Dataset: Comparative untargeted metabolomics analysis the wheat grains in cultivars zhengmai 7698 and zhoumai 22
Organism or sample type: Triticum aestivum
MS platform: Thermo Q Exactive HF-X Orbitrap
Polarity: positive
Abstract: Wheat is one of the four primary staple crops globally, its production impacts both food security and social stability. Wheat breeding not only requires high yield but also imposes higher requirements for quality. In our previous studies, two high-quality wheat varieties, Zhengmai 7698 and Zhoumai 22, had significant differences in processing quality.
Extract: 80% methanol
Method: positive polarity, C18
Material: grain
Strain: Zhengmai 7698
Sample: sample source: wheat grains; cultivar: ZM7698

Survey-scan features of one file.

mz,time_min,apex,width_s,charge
855.2058,10.59,6.7e6,5,1
181.0496,10.59,6.4e6,5,-
385.2624,10.59,4.0e6,4,-
497.2791,10.60,1.2e7,6,1
425.3234,10.60,6.6e6,5,-
792.5492,10.60,6.4e6,7,-
667.1636,10.60,6.1e6,6,-
389.1976,10.60,6.0e6,6,-
369.2848,10.60,5.8e6,5,-
603.4660,10.60,4.4e6,3,-
495.3083,10.60,4.1e6,5,-
469.3655,10.60,3.6e6,5,-
631.4652,10.61,1.7e7,4,1
663.4806,10.61,1.1e7,9,1
321.2103,10.61,8.9e6,5,-
573.4879,10.61,8.8e6,23,1
699.4517,10.61,8.6e6,4,1
467.3865,10.61,8.5e6,5,1
419.3491,10.61,5.8e6,5,-
457.1843,10.61,5.7e6,6,-
525.1725,10.61,5.5e6,6,-
1106.7736,10.61,4.8e6,5,1
772.5461,10.61,4.8e6,4,1
593.5023,10.61,4.0e6,13,-
775.5326,10.61,3.5e6,7,-
754.5355,10.62,9.6e6,8,1
750.5636,10.62,5.8e6,11,-
453.3705,10.62,5.7e6,5,1
870.5223,10.63,1.9e7,7,1
674.2890,10.63,1.1e7,6,1
736.4883,10.63,1.1e7,7,1
879.7409,10.63,8.7e6,7,-
743.4621,10.63,6.1e6,6,1
409.7541,10.63,5.6e6,6,2
415.3840,10.63,5.3e6,10,-
481.3863,10.63,4.8e6,4,-
767.5378,10.63,4.2e6,23,-
793.5534,10.63,4.0e6,6,1
797.5843,10.63,3.9e6,7,-
758.4703,10.63,3.4e6,7,-
